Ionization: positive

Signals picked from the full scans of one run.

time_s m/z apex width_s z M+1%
517 102.513 4.1e0 5 - -
517 163.046 2.0e0 4 - -
518 153.990 9.1e0 5 - -
518 201.007 5.1e0 7 - -
518 146.928 3.0e0 4 - -
518 130.010 1.0e1 6 - -
519 143.958 1.5e1 8 - -
520 156.971 1.8e1 5 - -
520 111.518 1.3e1 5 - -
520 113.017 1.1e1 3 - -
520 102.507 3.0e0 3 - -
521 114.972 1.0e1 7 - -
521 139.990 1.7e1 7 - -
522 159.962 1.2e1 2 - -
522 153.995 2.0e0 4 - -
522 142.984 9.7e0 3 - -
522 176.974 5.1e0 4 - -
522 101.009 4.1e0 2 - -
523 138.996 5.1e0 6 - -
523 110.518 4.1e0 5 - -
524 153.978 7.1e0 4 - -
524 101.507 4.1e0 4 - -
525 155.000 1.5e1 4 - -
525 143.965 1.2e1 4 - -
525 139.024 5.1e0 6 - -
525 224.003 3.0e0 5 - -
526 100.013 7.0e0 3 - -
527 117.935 4.4e0 7 - -
529 145.935 1.7e1 6 - -
529 100.511 1.7e1 4 - -
529 171.990 1.2e1 6 - -
529 130.012 1.0e1 3 - -
529 114.016 4.1e0 3 - -
530 114.973 8.1e0 10 - -
530 165.984 6.1e0 7 - -
530 245.861 6.1e0 6 - -
530 153.980 5.1e0 6 - -
530 288.284 3.0e0 6 - -
531 114.979 6.1e0 5 - -
531 140.998 1.0e1 5 - -
532 101.072 4.1e0 3 - -
533 112.516 1.1e1 9 - -
533 184.986 1.7e1 6 - -
533 102.132 6.1e0 4 - -
534 144.990 6.1e0 6 - -
534 110.520 4.1e0 6 - -
534 282.915 4.1e0 4 - -
534 163.993 3.0e0 4 - -
535 111.522 1.8e1 8 - -
535 149.958 1.0e1 4 - -
535 147.974 4.2e0 4 - -
535 258.893 1.2e1 4 - -
535 117.935 4.1e0 5 - -
537 117.961 8.1e0 5 - -
537 100.012 8.1e0 3 - -
537 111.515 1.1e1 4 - -
538 158.004 2.0e1 14 - -
538 143.960 1.6e1 8 - -
538 159.967 1.2e1 6 - -
538 142.997 4.0e0 4 - -
539 154.995 1.4e1 8 - -
539 202.987 4.1e0 4 - -
539 115.966 1.9e1 7 - -
539 159.962 1.2e1 4 - -
539 112.514 7.1e0 4 - -
539 321.046 4.1e0 4 - -
540 121.068 3.8e1 3 - -
540 281.107 1.9e1 3 - -
540 410.155 1.9e1 4 - -
540 140.955 6.3e0 6 - -
540 108.022 2.0e0 4 - -
540 100.510 2.0e1 10 - -
540 110.515 3.0e0 4 - -
540 101.504 2.0e0 6 - -
541 486.102 2.1e1 2 - -
541 101.017 5.1e0 5 - -
541 121.065 3.7e1 7 - -
541 267.129 2.6e1 3 - -
541 475.259 1.1e1 5 - -
541 405.200 9.1e0 5 - -
541 208.947 5.1e0 6 - -
542 466.226 3.3e1 5 - -
542 425.142 1.7e1 4 - -
542 142.983 1.0e1 4 - -
542 138.975 6.1e0 4 - -
542 471.261 3.0e0 4 - -
543 169.980 1.1e1 5 - -
543 455.226 3.0e0 3 - -
544 404.205 2.5e1 6 - -
544 389.185 1.8e1 5 - -
544 171.991 1.0e1 3 - -
544 267.126 2.9e1 5 - -
544 139.992 1.9e1 7 - -
544 113.016 9.1e0 8 - -
544 144.991 5.6e0 4 - -
545 288.289 7.1e0 4 - -
545 369.171 1.9e1 5 - -
546 117.935 4.1e0 6 - -
546 243.889 6.1e0 6 - -
546 124.964 5.1e0 3 - -
547 112.959 1.4e1 4 - -
548 102.032 6.1e0 4 - -
548 169.979 1.5e1 3 - -
548 425.139 1.4e1 5 - -
549 486.096 1.3e1 7 - -
549 790.415 6.1e0 4 - -
549 260.011 2.0e0 4 - -
549 101.064 5.4e0 6 - -
549 791.378 2.0e0 3 - -
549 153.124 2.0e0 5 - -
550 474.256 2.1e1 4 - -
550 187.974 5.1e0 4 - -
550 149.019 5.1e0 3 - -
550 223.996 4.1e0 4 - -
551 471.248 4.1e0 5 - -
552 100.013 7.1e0 4 - -
552 467.215 6.1e0 3 - -
552 160.960 5.8e0 5 - -
552 119.064 3.0e0 3 - -
552 158.002 1.3e1 6 - -
552 129.957 3.0e0 4 - -
553 169.980 1.8e1 8 - -
553 140.995 1.3e1 4 - -
553 144.977 7.1e0 4 - -
553 419.233 2.0e1 6 - -
553 159.965 1.4e1 3 - -
553 241.891 1.3e1 4 - -
553 156.013 2.0e0 4 - -
554 268.127 4.7e0 4 - -
554 258.884 1.5e1 7 - -
554 114.974 9.1e0 5 - -
554 236.936 8.1e0 3 - -
555 110.519 5.1e0 6 - -
555 303.889 6.1e0 5 - -
556 139.987 2.0e1 5 - -
556 267.127 1.0e1 5 - -
556 109.021 3.0e0 3 - -
556 115.965 2.1e1 10 - -
556 100.006 4.1e0 4 - -
557 126.959 5.1e0 4 - -
557 144.984 4.1e0 4 - -
557 101.011 3.0e0 4 - -
557 100.507 2.2e1 9 - -
557 486.093 1.3e1 3 1 40
558 112.957 1.1e1 5 - -
559 171.997 1.3e1 7 - -
561 111.984 2.3e1 3 - -
561 143.961 1.5e1 7 - -
561 393.273 2.0e0 2 - -
561 102.134 4.4e0 5 - -
562 182.986 1.5e1 3 - -
562 101.505 4.1e0 8 - -
562 432.815 2.0e0 6 - -
563 153.124 4.1e0 6 - -
563 171.150 3.0e0 6 - -
563 145.931 9.1e0 5 - -
564 140.959 5.1e0 7 - -
564 114.016 4.1e0 4 - -
564 156.965 1.2e1 2 - -
564 100.013 6.9e0 9 - -
565 101.508 4.1e0 7 - -
566 110.018 2.7e1 15 - -
566 142.961 7.2e0 6 - -
566 110.524 4.7e0 5 - -
566 101.018 3.0e0 4 - -
566 391.287 6.1e0 6 - -
567 140.995 1.4e1 6 - -
567 184.982 1.4e1 7 - -
567 117.933 5.2e0 7 - -
567 102.129 5.1e0 4 - -
568 171.988 1.3e1 3 - -
568 114.970 9.2e0 4 - -
568 167.980 2.0e0 5 - -
568 241.885 1.5e1 4 - -
568 147.970 7.6e0 5 - -
568 138.973 4.4e0 5 - -
568 102.503 3.0e0 3 - -
569 139.991 2.1e1 9 - -
569 111.982 1.8e1 8 - -
569 130.016 1.0e1 4 - -
569 131.961 4.1e0 4 - -
570 113.015 1.2e1 4 - -
570 159.967 1.7e1 11 - -
570 202.956 3.0e0 3 - -
571 100.013 7.1e0 5 - -
571 112.959 1.3e1 3 - -
571 208.943 6.1e0 6 - -
571 145.984 5.0e0 3 - -
572 115.966 1.8e1 6 - -
572 303.881 1.0e1 2 - -
572 293.889 2.0e0 4 - -
572 143.047 3.2e0 4 - -
573 102.029 7.1e0 4 - -
573 179.083 5.1e0 4 - -
573 427.128 3.0e0 6 - -
573 139.040 3.0e0 5 - -
573 139.985 2.1e1 5 - -
574 275.193 5.5e0 6 - -
575 137.959 3.0e0 8 - -
576 111.520 1.3e1 4 - -
576 101.066 5.1e0 6 - -
576 117.938 5.1e0 4 - -
577 111.522 1.9e1 5 - -
577 129.952 4.1e0 4 - -
578 112.520 1.0e1 11 - -
578 113.013 1.0e1 4 - -
578 236.943 8.1e0 3 - -
578 242.886 7.1e0 4 - -
578 100.011 4.2e0 5 - -
578 116.972 5.1e0 5 - -
580 184.983 1.5e1 4 - -
580 112.961 1.2e1 2 - -
580 149.023 4.1e0 4 - -
581 102.125 4.1e0 5 - -
581 102.504 5.1e0 4 - -
582 145.945 1.2e1 3 - -
582 101.073 8.1e0 3 - -
582 165.990 7.1e0 3 - -
582 117.936 7.1e0 6 - -
584 110.018 2.9e1 8 - -
584 241.885 2.1e1 6 - -
584 154.991 1.9e1 8 - -
585 100.509 2.5e1 24 - -
585 183.082 1.6e1 3 - -
585 184.076 3.0e0 3 - -
586 114.974 7.1e0 4 - -
586 102.093 3.0e0 7 - -
586 127.974 5.1e0 4 - -
587 169.976 1.1e1 6 - -
587 100.011 9.1e0 9 - -
587 184.987 1.8e1 7 - -
587 114.077 3.0e0 3 - -
589 102.037 3.6e0 3 - -
590 141.001 4.7e0 4 - -
590 159.968 1.4e1 4 - -
590 158.000 1.1e1 4 - -
590 112.519 8.0e0 3 - -
590 127.967 5.1e0 3 - -
591 102.128 6.1e0 4 - -
591 165.995 5.1e0 6 - -
591 115.966 1.9e1 5 - -
591 109.017 3.0e0 4 - -
591 101.010 3.0e0 5 - -
592 128.034 3.0e0 3 - -
593 101.507 6.1e0 5 - -
593 101.074 1.0e1 4 - -
593 149.026 5.1e0 6 - -
594 143.964 1.9e1 7 - -
594 117.960 1.3e1 7 - -
595 101.000 3.0e0 7 - -
596 112.520 8.1e0 5 - -
596 102.127 3.0e0 5 - -
596 101.070 4.1e0 4 - -
596 143.041 4.1e0 4 - -
597 114.973 9.5e0 8 - -
598 159.970 1.1e1 6 - -
598 101.510 3.0e0 5 - -
599 115.968 2.3e1 12 - -
599 461.259 3.0e0 4 - -
599 110.523 4.1e0 4 - -
599 108.021 2.0e0 6 - -
599 114.074 2.0e0 5 - -
600 130.009 8.4e0 3 - -
600 101.510 3.0e0 5 - -
600 110.019 3.6e1 32 - -
600 117.960 9.3e0 4 - -
601 241.891 2.1e1 7 - -
601 111.522 1.9e1 9 - -
601 158.003 1.3e1 7 - -
601 154.989 1.2e1 4 - -
601 100.955 5.1e0 3 - -
601 201.016 3.6e0 5 - -
602 111.983 1.6e1 3 - -
602 143.956 1.2e1 5 - -
602 156.966 9.1e0 3 - -
602 163.985 6.1e0 4 - -
602 135.118 5.1e0 3 - -
603 126.963 7.1e0 6 - -
603 101.971 3.0e0 5 - -
604 114.976 7.1e0 5 - -
604 111.957 4.2e0 3 - -
604 460.271 8.1e0 7 - -
605 241.893 1.5e1 6 - -
605 111.118 4.7e0 6 - -
605 110.517 4.1e0 4 - -
606 158.004 1.2e1 7 - -
607 184.995 1.7e1 4 - -
607 338.241 5.1e0 5 - -
607 381.271 9.5e0 5 - -
608 223.992 5.1e0 4 - -
608 129.953 4.1e0 6 - -
608 153.983 1.1e1 4 - -
608 109.964 3.0e0 4 - -
609 166.992 3.0e0 4 - -
609 498.306 1.2e1 6 - -
610 730.289 3.0e1 6 1 72
610 303.890 6.6e0 4 - -
610 313.905 5.1e0 3 - -
610 694.393 3.4e1 7 - -
610 100.507 2.6e1 5 - -
610 111.518 1.3e1 7 - -
611 366.154 1.8e1 4 - -
611 571.240 8.1e0 5 - -
611 497.322 3.5e1 3 - -
611 699.356 3.3e1 4 - -
611 569.232 6.1e0 5 - -
611 137.962 5.1e0 6 - -
612 114.969 6.1e0 4 - -
612 182.193 5.1e0 3 - -
612 139.989 2.7e1 6 - -
612 182.976 1.6e1 7 - -
612 111.523 1.4e1 5 - -
612 101.074 7.1e0 5 - -
613 659.377 2.5e1 6 - -
613 135.117 1.0e1 7 - -
613 101.008 4.1e0 2 - -
613 131.978 3.0e0 5 - -
613 110.518 8.2e0 3 - -
614 731.310 1.4e1 6 - -
614 102.013 8.7e0 5 - -
614 699.364 2.4e1 4 - -
614 338.239 4.1e0 5 - -
615 154.986 1.7e1 4 - -
615 101.070 1.1e1 3 - -
615 390.323 2.5e1 8 - -
615 169.982 1.5e1 4 - -
615 112.964 1.2e1 10 - -
615 153.981 9.5e0 4 - -
615 309.190 3.0e0 6 - -
616 730.278 2.3e1 4 - -
616 143.963 1.7e1 12 - -
616 113.017 1.2e1 14 - -
616 261.221 1.1e1 5 - -
616 660.368 9.1e0 7 - -
616 460.255 4.1e0 5 - -
617 115.969 1.9e1 6 - -
617 361.315 4.1e0 5 - -
617 161.975 3.0e0 4 - -
617 179.003 2.0e0 4 - -
618 111.521 2.3e1 20 - -
618 137.966 5.1e0 4 - -
618 102.033 5.1e0 6 - -
618 121.104 4.1e0 4 - -
618 284.906 3.0e0 5 - -
618 113.014 1.3e1 9 - -
618 368.153 1.2e1 5 - -
618 171.992 1.0e1 7 - -
620 381.267 1.7e1 5 - -
620 143.958 1.5e1 3 - -
620 335.267 1.4e1 4 - -
621 694.418 2.3e1 7 - -
621 112.517 9.9e0 2 - -
621 102.132 5.1e0 2 - -
621 213.896 4.1e0 4 - -
621 696.388 4.1e0 3 - -
622 236.950 6.2e0 7 - -
622 155.972 4.1e0 4 - -
622 147.942 4.1e0 5 - -
622 360.311 1.0e1 9 - -
623 114.966 8.1e0 4 - -
623 151.101 4.1e0 5 - -
623 795.193 2.0e0 5 - -
623 122.968 2.0e0 3 - -
623 110.019 3.5e1 15 - -
623 112.521 1.1e1 4 - -
623 102.018 4.1e0 5 - -
624 673.300 3.0e0 5 - -
624 100.011 5.0e0 7 - -
625 111.983 1.8e1 6 - -
625 377.313 4.1e0 5 - -
625 182.989 1.6e1 4 - -
625 160.972 5.1e0 5 - -
625 225.892 2.0e0 4 - -
626 731.301 3.1e1 10 - -
626 117.962 1.1e1 7 - -
626 163.056 3.0e0 5 - -
626 146.952 2.0e0 5 - -
627 497.313 3.1e1 8 - -
627 366.153 1.4e1 5 - -
627 130.010 9.1e0 5 - -
627 102.010 4.1e0 4 - -
627 335.263 3.6e1 3 - -
627 261.226 2.5e1 6 - -
627 695.395 2.3e1 6 - -
627 241.878 1.5e1 4 - -
627 144.982 6.1e0 6 - -
627 779.300 4.1e0 4 - -
628 366.646 9.1e0 5 - -
628 102.127 7.1e0 4 - -
629 695.407 2.5e1 5 - -
629 111.987 1.4e1 4 - -
629 404.343 1.3e1 5 - -
629 735.296 4.1e0 8 - -
629 153.004 3.0e0 5 - -
630 367.139 2.6e1 5 - -
630 368.149 1.3e1 4 - -
630 101.009 4.1e0 3 - -
630 412.216 2.0e0 4 - -
630 143.961 1.5e1 7 - -
630 101.965 3.0e0 3 - -
